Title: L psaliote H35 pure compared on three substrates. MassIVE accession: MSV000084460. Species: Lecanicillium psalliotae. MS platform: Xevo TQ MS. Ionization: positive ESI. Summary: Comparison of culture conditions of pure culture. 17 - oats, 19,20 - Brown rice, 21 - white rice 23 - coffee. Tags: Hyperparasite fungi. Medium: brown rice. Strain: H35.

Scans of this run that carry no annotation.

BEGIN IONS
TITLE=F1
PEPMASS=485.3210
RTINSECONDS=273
109.0622 19
193.1243 15
205.0637 14
218.0340 14
229.1975 16
311.1021 14
331.1383 13
335.1817 18
347.1092 17
352.0636 15
363.2349 18
375.0815 16
403.1936 28
405.1965 13
416.1311 18
436.2186 17
443.0400 13
445.2328 12
445.2928 13
467.2365 100
468.1932 20
469.2430 24
END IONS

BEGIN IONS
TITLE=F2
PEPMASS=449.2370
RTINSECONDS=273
119.0859 34
133.1039 36
189.1313 49
253.0406 35
318.1237 45
348.1373 46
361.3789 40
371.1208 72
389.2342 40
394.2116 36
403.1789 37
404.0897 76
408.1242 79
409.1899 45
411.1053 66
411.1762 52
415.2534 100
431.1971 50
433.2108 37
433.2621 77
433.3118 47
436.3944 35
END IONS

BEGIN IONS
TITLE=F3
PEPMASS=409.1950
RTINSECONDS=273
133.0630 26
203.0998 18
241.1019 15
325.0950 46
325.1982 26
326.1071 100
327.2112 63
329.1349 17
329.1509 18
349.1617 20
350.1465 15
351.1782 42
367.1672 41
368.1659 18
368.2384 55
369.1644 16
369.1811 59
369.1956 24
369.2273 15
370.1494 49
371.1179 32
371.1825 16
END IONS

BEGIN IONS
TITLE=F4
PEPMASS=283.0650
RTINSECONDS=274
91.0528 14
139.9937 14
155.0270 9
157.1061 11
172.8628 17
202.8415 10
213.0717 10
213.1261 10
213.8906 12
223.0945 24
225.0700 31
241.1479 13
242.1031 14
243.0788 100
243.1055 18
244.0809 14
245.0654 9
246.0253 10
251.1827 14
265.0980 10
265.1676 9
268.1531 12
END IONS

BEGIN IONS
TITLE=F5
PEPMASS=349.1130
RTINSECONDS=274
267.0680 30
267.0857 40
271.1493 25
275.2061 33
287.1408 23
292.9606 26
303.1766 22
305.1343 36
307.1055 34
307.1468 23
309.1050 22
309.1281 38
310.1107 28
311.1423 51
323.1349 22
331.1542 21
331.2160 21
333.1660 56
334.1622 31
334.1880 42
335.1531 25
335.1759 100
END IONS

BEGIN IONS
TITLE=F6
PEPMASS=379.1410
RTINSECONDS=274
86.1020 3
254.8718 4
297.1205 4
315.1516 5
317.1734 4
321.1652 7
323.1025 3
323.1742 5
327.1447 6
333.1660 28
335.1793 17
336.1801 5
337.1590 8
337.1891 10
339.1689 14
340.2412 6
346.2481 4
351.1762 100
361.1624 6
361.2471 3
363.1694 4
365.1931 4
END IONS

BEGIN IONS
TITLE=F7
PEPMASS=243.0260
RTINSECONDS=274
105.0695 40
119.0849 100
131.0805 54
135.1258 32
143.9746 52
145.1046 90
150.0201 93
159.0927 43
159.9950 59
160.0243 42
162.9975 50
163.0490 63
173.0988 39
184.0491 49
186.0529 52
197.1265 51
199.1497 75
204.0279 50
216.1395 36
225.0731 37
225.0931 44
230.1082 39
END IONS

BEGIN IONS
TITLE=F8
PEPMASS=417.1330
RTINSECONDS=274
91.0565 24
93.0712 23
171.1895 16
177.0549 30
199.1427 15
206.0017 24
227.0430 16
233.1261 27
291.0399 19
329.0827 17
333.0179 16
333.1735 24
334.1640 32
335.0243 17
335.1736 50
359.1349 39
370.1085 17
378.1480 30
379.1674 100
379.2408 16
383.1629 19
401.2342 18
END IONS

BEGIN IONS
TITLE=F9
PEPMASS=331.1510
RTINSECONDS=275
107.0903 53
133.0662 55
137.0190 70
164.0712 55
171.1196 85
187.1474 71
215.0913 69
233.0982 54
245.0805 85
248.0495 58
251.0330 100
251.0579 64
253.0522 58
289.0553 66
293.1317 73
294.0791 100
294.1270 54
297.1281 51
313.0951 82
315.1545 100
317.1718 77
319.0552 94
END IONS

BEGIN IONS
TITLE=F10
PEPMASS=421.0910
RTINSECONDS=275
125.9799 21
177.0593 22
205.1228 54
213.1202 24
239.1390 22
241.2076 22
252.0738 32
267.0539 22
267.1244 25
375.1305 22
379.1690 100
380.1721 50
381.1423 48
381.1870 35
383.1535 74
383.1959 32
385.1584 35
389.1775 24
403.2962 30
404.2129 28
405.1837 26
405.2192 29
END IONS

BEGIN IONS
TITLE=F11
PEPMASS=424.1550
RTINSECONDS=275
95.0837 41
168.0687 59
180.0206 41
181.0343 77
208.0193 85
215.0866 41
226.0268 45
240.0476 47
240.0666 45
269.0996 48
339.1556 49
345.1667 43
363.1718 54
364.1379 57
365.1556 52
367.1510 49
382.1481 44
383.2131 42
384.1090 70
385.1535 100
387.1609 40
409.1701 48
END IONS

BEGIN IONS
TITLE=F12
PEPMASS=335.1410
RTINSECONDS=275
139.9713 25
208.0136 19
229.1231 28
238.1314 19
249.1061 23
253.0458 33
254.1105 32
256.0595 19
279.0806 19
281.1894 25
295.0458 39
295.1101 100
295.1282 46
296.0548 23
296.0730 19
297.1252 26
303.1951 27
317.2110 18
319.0542 25
319.1484 57
320.1230 26
320.2221 19
END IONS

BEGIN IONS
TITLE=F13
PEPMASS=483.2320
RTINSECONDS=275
203.0879 25
225.0834 26
265.0675 31
292.9940 37
342.0648 23
345.1640 18
355.0818 24
400.0927 30
401.0799 30
401.1519 19
402.0850 55
403.0855 17
404.0741 18
439.1431 20
442.1892 38
443.0936 18
445.1606 26
445.2198 100
456.3067 18
465.4597 21
467.2903 16
483.2324 50
END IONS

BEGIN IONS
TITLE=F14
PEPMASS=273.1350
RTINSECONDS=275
117.0720 71
119.0802 92
130.0697 62
131.0883 72
143.0844 47
145.0993 74
147.1181 64
149.0955 43
187.1082 60
188.9097 75
213.1607 62
214.0783 66
214.9245 77
225.8605 44
234.9093 46
246.0837 47
248.1169 58
254.0950 89
255.1186 59
255.1756 100
257.1897 64
259.2107 47
END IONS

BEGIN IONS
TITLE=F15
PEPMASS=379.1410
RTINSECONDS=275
211.1430 3
223.0049 2
229.0910 4
265.0141 3
300.0006 3
315.1528 9
317.1710 3
321.1613 6
321.1938 2
323.1765 4
333.1629 18
335.1865 8
337.1614 7
339.1266 2
339.1488 2
339.1735 5
340.2375 2
351.1754 100
353.1878 2
361.1677 5
364.2074 2
365.1862 5
END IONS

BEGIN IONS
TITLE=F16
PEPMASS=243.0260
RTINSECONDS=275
79.0536 54
111.1119 29
151.0726 31
157.1011 37
168.0681 29
183.0650 44
185.1330 59
186.1010 31
187.1450 29
198.1295 33
201.0271 77
201.0715 29
201.1497 31
202.0211 35
206.0393 32
216.0262 31
224.0965 100
225.0687 50
226.0962 30
227.1056 32
227.1394 61
228.0810 31
END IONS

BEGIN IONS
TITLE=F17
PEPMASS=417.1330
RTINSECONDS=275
245.0807 37
266.9367 39
319.9996 39
331.0568 33
335.1783 100
336.0213 27
337.1121 40
343.1619 25
359.1444 26
361.1567 23
363.0304 31
367.1163 30
370.1296 34
371.1252 35
373.0620 25
375.1696 32
377.1192 32
377.1894 39
379.1352 24
379.1598 23
379.2049 24
402.2175 24
END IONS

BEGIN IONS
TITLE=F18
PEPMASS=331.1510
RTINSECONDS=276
98.0096 25
147.1163 35
187.8615 26
245.0853 29
245.1620 29
253.1965 42
271.2158 28
279.2111 25
285.1752 32
292.0889 31
293.0555 29
293.0976 25
294.1377 28
297.2225 100
298.2294 30
299.0890 34
313.1219 25
313.1840 51
315.1168 34
315.1568 27
315.2155 26
315.2379 69
END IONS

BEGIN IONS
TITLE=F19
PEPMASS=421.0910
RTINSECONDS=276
109.1026 37
124.0403 100
125.1054 29
151.0416 24
163.0108 26
218.0397 28
239.0423 34
255.1838 26
278.0919 42
335.1855 31
345.1687 27
346.1300 28
347.1287 50
361.1596 58
363.1881 25
365.1358 25
378.1281 36
379.1704 52
380.1790 29
384.1394 31
403.2038 35
403.2249 24
END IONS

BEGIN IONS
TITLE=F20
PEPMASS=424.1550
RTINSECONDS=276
84.0892 38
133.0973 42
227.0400 44
233.0092 39
267.1174 41
284.1169 35
316.1113 48
332.1690 35
345.1125 41
345.1594 60
365.1352 61
383.1304 56
383.1551 57
383.1850 91
384.1428 36
384.1665 36
385.1543 100
385.1918 36
387.1752 52
393.2064 65
405.1996 67
407.1956 55
END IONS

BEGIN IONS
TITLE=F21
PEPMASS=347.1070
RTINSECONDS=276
91.0549 36
135.1101 43
167.0080 61
203.9986 43
205.1163 41
222.1118 40
247.1286 38
250.1434 40
251.1349 46
260.9787 41
264.0861 45
265.1003 74
291.1131 43
291.1605 68
305.0897 70
309.0841 46
309.1608 53
331.0504 56
331.2074 36
333.1614 100
335.0942 45
340.6626 36
END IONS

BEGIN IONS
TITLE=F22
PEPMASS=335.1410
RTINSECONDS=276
177.0039 26
186.1421 29
201.1712 27
231.0943 20
233.8542 19
253.0987 19
255.0472 33
255.1138 20
264.0590 30
277.0930 35
279.1535 21
283.1649 22
291.0793 23
295.0438 21
295.1148 70
296.1161 22
297.0671 30
297.1154 20
300.1573 21
319.0625 20
319.1103 100
320.1046 18
END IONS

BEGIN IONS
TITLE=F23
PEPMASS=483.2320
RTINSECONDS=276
84.0801 20
93.0726 22
105.0709 27
107.0844 20
116.1101 98
181.0613 25
198.1864 25
229.0435 22
233.1553 23
235.1366 26
253.0394 20
345.1265 19
374.1566 25
383.1448 32
401.1538 49
403.1752 20
421.2593 19
437.1391 22
442.1579 38
442.1747 100
443.1769 24
444.2484 21
END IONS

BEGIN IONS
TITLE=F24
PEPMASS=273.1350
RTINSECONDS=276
109.1011 72
133.1015 76
145.1030 64
147.1215 100
148.1156 41
159.1163 52
169.1015 34
171.1120 43
173.1336 94
188.9031 70
190.9429 45
201.1241 68
202.1069 48
206.9162 38
214.9219 39
225.8640 52
234.0022 57
244.1230 62
255.1288 68
255.1746 51
257.1918 82
258.1857 74
END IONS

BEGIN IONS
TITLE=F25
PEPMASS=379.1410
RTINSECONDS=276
181.0852 22
299.1747 22
308.1012 26
317.1684 83
321.0649 25
333.1602 35
335.1434 22
335.1786 63
337.1221 25
337.1597 100
337.1991 22
339.1368 23
339.1856 44
340.2089 26
340.2458 57
341.1299 33
341.1888 33
341.2269 25
344.1525 23
361.1513 61
361.1960 25
363.2123 27
END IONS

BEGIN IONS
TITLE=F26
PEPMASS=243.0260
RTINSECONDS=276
81.0708 40
105.0724 58
110.1055 34
143.0849 39
153.0289 41
155.0721 32
156.0859 52
159.1173 38
172.0894 31
173.0713 50
173.1316 34
175.0773 50
185.1370 49
201.0707 50
202.0437 42
202.0662 60
204.9628 45
206.0115 37
217.0885 40
228.0986 35
229.0813 100
230.0791 43
END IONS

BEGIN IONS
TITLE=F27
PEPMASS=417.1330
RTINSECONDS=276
83.0868 32
135.0799 38
157.0993 28
159.0888 32
173.0587 25
181.0517 28
204.9865 26
205.0714 26
212.0687 29
233.0796 100
267.2218 25
289.2131 44
335.1769 72
335.1891 27
344.1382 27
349.1586 28
359.1044 27
372.1305 41
375.2075 27
387.1334 66
399.2474 26
402.2251 34
END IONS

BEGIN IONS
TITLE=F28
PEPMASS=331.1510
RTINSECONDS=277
105.0715 100
164.9825 38
193.1045 38
211.9835 50
247.1586 55
249.0630 72
252.0298 47
253.0547 36
259.0720 62
264.0775 37
271.1127 65
285.1826 37
293.1185 40
297.1276 34
297.2262 32
313.1604 42
313.1768 36
314.2102 33
316.0978 38
316.1959 67
317.1411 74
331.1463 65
END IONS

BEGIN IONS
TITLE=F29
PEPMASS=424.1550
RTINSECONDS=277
109.0679 41
199.0260 47
225.0764 45
259.2017 56
296.0202 41
297.1431 53
303.1135 39
343.1467 47
346.1170 36
349.1257 36
361.1556 57
363.2137 38
367.1114 73
368.1303 40
379.1629 38
383.0916 60
383.1371 100
383.1820 79
387.1719 69
387.2211 44
409.1683 68
409.2760 38
END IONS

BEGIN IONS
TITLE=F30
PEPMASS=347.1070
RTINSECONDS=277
193.1184 34
221.1153 37
222.1147 32
249.1238 35
252.1277 33
264.0430 40
264.0781 32
265.0626 59
265.0972 33
267.0612 33
305.0439 34
305.1338 51
307.1473 47
309.0888 50
309.1217 79
311.1568 32
314.1884 42
330.1626 32
331.0688 36
331.1179 100
333.1512 43
333.1642 90
END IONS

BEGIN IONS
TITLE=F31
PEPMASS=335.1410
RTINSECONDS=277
97.0137 26
107.0774 35
204.0237 23
224.0475 31
237.0537 27
247.0981 30
253.0447 61
255.0694 75
259.0883 50
272.1034 27
281.1619 35
293.0796 25
295.1141 33
297.1018 41
297.1317 27
301.0957 36
310.1236 26
319.1017 26
319.1154 100
320.1772 38
321.1251 66
335.1457 24
END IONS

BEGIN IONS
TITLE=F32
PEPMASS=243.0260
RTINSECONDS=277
95.0501 59
95.0858 100
105.0666 49
114.1060 65
128.0553 50
147.1197 49
157.0108 46
157.1001 64
158.0679 49
159.0285 58
179.0859 49
183.0680 70
185.0999 56
187.1029 78
202.0885 43
203.0686 52
204.0257 56
204.1116 71
210.1013 88
226.0632 45
226.9399 78
228.0341 53
END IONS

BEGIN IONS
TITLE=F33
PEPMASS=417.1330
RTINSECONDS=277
97.0983 41
167.0726 43
189.0734 54
227.0289 40
228.1298 55
233.0749 58
254.2267 44
283.0927 42
289.1974 86
322.2842 63
331.1344 45
333.1698 56
335.1835 96
336.0003 46
336.0356 100
357.2466 62
361.1278 41
372.0853 43
373.1191 57
377.1206 59
377.1539 57
379.1631 63
END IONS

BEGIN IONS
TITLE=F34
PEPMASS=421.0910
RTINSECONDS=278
91.0556 35
205.0770 36
259.0937 30
287.1025 32
293.0247 36
316.1328 41
320.2246 35
330.2318 31
333.1811 32
335.1799 43
336.1718 65
365.0597 31
368.0785 33
377.1786 32
379.1708 87
379.2192 47
381.1270 64
381.1997 39
383.1304 32
383.1554 100
384.1617 44
403.1641 45
END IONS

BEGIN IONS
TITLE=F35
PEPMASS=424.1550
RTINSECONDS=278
98.9727 43
151.0422 45
197.0797 37
197.1292 37
265.0501 35
333.1667 49
336.1781 100
337.1338 42
341.1439 41
344.1459 43
345.1100 66
345.1559 42
346.1223 43
361.1509 43
365.0551 52
365.1120 70
367.1552 38
383.1496 84
383.1848 50
384.1578 62
385.1570 98
385.1803 58
END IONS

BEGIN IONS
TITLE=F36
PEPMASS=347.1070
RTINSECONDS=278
203.1727 12
219.0939 11
223.0164 12
232.1528 12
245.1981 14
265.0729 12
266.0724 12
267.0708 32
286.0429 16
305.0801 13
307.1453 16
308.0692 22
308.0909 100
309.0749 16
309.1034 19
309.1290 12
310.1355 12
329.0586 34
329.1284 19
331.1441 29
331.1996 13
333.1658 53
END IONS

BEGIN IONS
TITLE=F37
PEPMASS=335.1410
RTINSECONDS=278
155.9871 10
181.0564 12
189.0403 9
191.1424 11
198.1306 11
211.0525 13
235.0276 9
251.0350 16
253.0506 37
253.0962 16
255.0516 13
255.1165 100
256.1256 11
271.0266 11
273.1285 23
279.0939 12
294.9979 10
296.1418 82
301.1716 14
318.2077 34
319.0807 9
319.1529 16
END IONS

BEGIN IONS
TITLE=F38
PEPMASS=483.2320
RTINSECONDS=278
198.0376 46
242.0290 52
257.0335 49
261.1512 50
303.2305 66
312.0679 81
314.0168 63
332.0670 49
342.8165 63
354.0299 80
367.6599 60
383.1368 64
383.1491 65
400.1263 45
403.1670 63
405.1742 52
412.1182 49
413.1272 52
428.0355 87
441.1361 64
443.1466 100
465.2716 80
END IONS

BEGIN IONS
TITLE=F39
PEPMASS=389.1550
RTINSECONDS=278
83.0513 4
101.0617 2
111.0450 11
127.0746 6
149.0940 2
155.0717 100
156.0748 7
173.0810 34
174.0847 2
199.0969 3
215.1299 3
217.1070 24
218.1126 5
259.0383 3
261.1312 6
325.9865 2
345.1559 17
346.1541 4
347.1966 4
349.1476 8
350.1577 3
351.1755 5
END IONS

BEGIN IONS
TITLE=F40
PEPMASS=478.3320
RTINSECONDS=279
165.0599 6
206.1028 7
236.9979 6
243.0596 7
280.2684 11
286.9522 6
298.2749 30
316.2838 100
317.2808 12
317.2930 9
318.2961 7
337.1942 8
358.2917 7
391.9137 7
439.1150 8
439.1391 54
440.1400 18
447.5498 6
462.2842 12
463.0999 6
464.2689 9
478.3342 71
END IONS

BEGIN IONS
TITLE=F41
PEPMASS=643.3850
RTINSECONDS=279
81.0749 10
145.0318 16
147.0433 10
159.0655 38
215.0283 10
216.1223 100
217.1357 46
298.2103 10
301.1215 12
360.2420 18
377.8021 11
403.0751 11
429.2295 20
433.0832 10
452.0667 11
467.4735 14
479.2036 11
518.1831 13
547.1849 12
596.2485 10
626.3721 13
631.1288 10
END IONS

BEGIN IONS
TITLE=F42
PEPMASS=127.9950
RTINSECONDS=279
78.0496 44
85.0509 56
91.0506 41
91.0587 100
103.0569 60
113.9662 42
116.0619 88
END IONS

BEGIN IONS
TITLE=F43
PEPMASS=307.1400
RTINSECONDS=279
121.1023 21
193.0493 100
203.2472 24
225.0267 28
225.0646 36
227.0361 50
227.0871 40
237.0176 22
247.0889 22
257.1952 80
265.0986 46
265.1229 31
266.0975 27
267.0735 40
268.1140 22
269.0769 26
269.0925 34
275.0396 24
279.1769 27
289.1750 54
291.1270 21
291.1876 28
END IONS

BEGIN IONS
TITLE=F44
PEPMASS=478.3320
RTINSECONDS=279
117.0147 32
257.1010 29
279.0593 33
309.0986 39
316.2859 41
329.2482 31
337.1955 29
351.1219 39
384.4435 33
397.1552 65
399.1353 31
399.2123 32
415.1537 30
436.2049 45
438.1885 37
439.1024 50
439.1315 82
439.1696 53
440.1406 54
462.2681 31
463.2309 29
478.3371 100
END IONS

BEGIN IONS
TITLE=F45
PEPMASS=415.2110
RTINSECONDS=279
177.0600 20
177.0946 22
179.0688 48
181.0505 35
189.0915 39
191.0673 15
207.0639 46
207.0970 15
207.1070 37
229.1536 22
336.0298 16
368.1905 15
373.1587 22
373.1909 20
374.2081 15
377.1444 16
378.3504 19
385.1262 71
385.9354 15
389.1564 23
399.1805 23
415.2078 100
END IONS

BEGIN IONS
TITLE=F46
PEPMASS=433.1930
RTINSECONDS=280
107.9875 19
136.0600 34
139.0782 21
149.0250 23
155.0707 50
168.0520 25
184.1322 19
218.1742 23
249.0449 45
316.1253 33
350.0499 27
355.1506 29
390.0962 21
390.1162 22
391.1516 23
391.1772 20
391.2209 20
393.3143 33
394.3026 20
395.0793 22
395.1646 28
396.1801 100
END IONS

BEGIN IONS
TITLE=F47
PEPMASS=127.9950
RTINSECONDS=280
79.0009 15
91.0528 16
102.0474 29
103.0547 100
113.9647 33
117.0578 20
END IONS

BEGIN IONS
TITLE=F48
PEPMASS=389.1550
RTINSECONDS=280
111.0434 18
123.9960 20
149.0326 16
155.0664 46
155.0757 19
173.0811 11
183.9375 12
217.1055 20
328.2255 18
329.0374 24
345.1525 21
347.1270 12
347.1491 20
348.1425 44
349.1021 12
349.1450 100
350.1468 38
351.1284 19
351.1665 24
352.1126 12
352.2285 17
373.2090 20
END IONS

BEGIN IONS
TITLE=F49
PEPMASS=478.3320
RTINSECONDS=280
155.0769 29
194.0512 37
265.0723 28
280.2629 26
286.1519 35
299.1019 23
309.0969 100
316.2914 30
334.1809 23
343.1522 23
386.1898 30
389.1514 31
395.1351 70
396.1281 43
397.1653 77
399.2384 32
430.7012 25
439.1455 44
451.1513 27
459.2267 27
459.2428 45
462.1349 25
END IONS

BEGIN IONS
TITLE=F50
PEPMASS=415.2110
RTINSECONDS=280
146.0710 33
167.0633 51
185.0688 31
207.0975 41
208.1023 32
209.0772 36
275.1148 37
298.1563 37
308.3572 58
329.0409 50
332.9738 37
333.1633 31
334.8417 35
355.4102 43
368.1788 32
373.1005 50
375.0495 47
377.1568 52
382.2150 31
385.1243 45
397.1705 31
415.2090 100
END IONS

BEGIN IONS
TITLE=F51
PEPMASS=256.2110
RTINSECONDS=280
131.0818 33
133.0645 30
148.9362 69
151.1053 28
159.1188 44
165.1204 37
171.1037 33
171.1197 45
173.0956 31
181.1034 31
185.0779 35
185.0945 58
185.1289 43
200.1139 28
213.1735 36
215.0475 38
217.0516 28
239.1803 27
240.1818 27
241.1651 27
242.0977 40
256.2122 100
END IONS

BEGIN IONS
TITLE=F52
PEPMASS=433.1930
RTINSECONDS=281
125.0931 7
155.0663 7
166.9699 7
247.0320 6
249.0489 100
250.0544 8
251.0456 32
269.0469 7
305.1991 6
308.0360 9
353.2366 5
359.0800 5
390.0941 12
390.1133 23
391.1124 11
392.0981 6
392.1204 10
393.1953 6
393.2969 27
395.0575 8
396.1778 28
416.2587 6
END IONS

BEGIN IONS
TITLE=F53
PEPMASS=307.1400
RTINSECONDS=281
100.0698 17
149.0240 42
169.0928 10
186.1118 11
193.0479 53
194.0573 16
223.8720 11
227.0365 21
227.0892 18
247.0888 14
251.0877 13
253.1039 12
263.0930 19
265.0715 100
265.1049 18
266.0817 12
267.0714 21
268.0938 10
269.0933 14
287.1874 29
289.1805 12
291.1949 30
END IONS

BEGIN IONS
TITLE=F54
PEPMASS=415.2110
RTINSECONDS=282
118.0889 26
167.0717 29
193.0489 80
203.1855 32
265.0692 100
266.0779 27
309.0950 100
325.0571 47
333.1725 73
335.1765 45
336.0322 27
371.1745 27
373.1562 35
373.2164 27
374.1537 27
375.1256 38
375.1681 52
376.2162 26
377.1563 93
377.1968 26
385.1263 36
399.1453 30
END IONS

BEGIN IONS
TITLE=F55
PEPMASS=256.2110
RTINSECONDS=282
119.0839 48
131.0854 68
133.0023 74
157.1013 50
158.0727 80
159.1170 39
168.0220 41
191.0932 67
197.0452 78
197.0616 42
197.0779 45
198.1416 61
211.0817 47
213.1703 100
214.1006 81
215.1068 38
216.1008 43
217.0427 47
219.0629 84
238.0982 50
238.1590 49
240.1117 56
END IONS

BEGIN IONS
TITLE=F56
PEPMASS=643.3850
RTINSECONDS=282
125.0948 56
145.0226 53
145.0347 54
177.0562 58
253.0183 96
291.0340 86
292.1252 50
337.1307 47
338.2114 54
381.1259 49
456.2321 91
457.0507 100
479.2821 52
486.4880 62
520.2557 59
531.2769 52
540.0548 90
576.5598 49
605.2772 63
606.2302 78
625.2942 55
627.1540 48
END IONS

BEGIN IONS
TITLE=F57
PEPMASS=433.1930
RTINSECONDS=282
120.9716 21
136.0613 26
155.0742 22
249.0412 31
249.0596 24
281.0996 29
303.1338 24
347.1015 22
355.1529 24
391.1265 23
391.1613 20
393.1708 37
393.1916 39
393.2244 24
393.3091 21
394.1792 22
394.1947 20
396.1728 100
414.2931 27
417.1715 22
417.2237 22
417.3117 22
END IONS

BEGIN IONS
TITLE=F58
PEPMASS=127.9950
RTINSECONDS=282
92.0509 89
102.0459 47
103.0576 71
113.9660 61
115.0562 44
116.0652 42
117.0679 58
126.0481 100
END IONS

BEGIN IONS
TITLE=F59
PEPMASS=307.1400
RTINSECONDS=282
121.0304 6
149.0237 59
150.0266 9
193.0496 99
193.1224 11
194.0508 11
209.0754 7
219.1380 4
226.0518 4
227.0382 9
227.0858 7
237.1243 4
247.0891 5
249.1091 4
265.0706 100
265.1024 11
266.0690 19
267.0670 14
269.1009 14
269.1288 4
289.1888 10
290.1696 5
END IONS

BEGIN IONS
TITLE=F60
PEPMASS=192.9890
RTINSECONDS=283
58.0668 2
65.0377 3
70.9558 1
72.9376 8
110.9739 1
113.9647 14
121.0302 13
122.0340 1
137.0984 2
139.0368 2
149.0242 100
150.0282 6
151.0291 1
151.0516 1
153.0077 2
153.0766 1
154.0521 1
155.0328 1
165.0562 1
169.0981 1
181.0981 3
END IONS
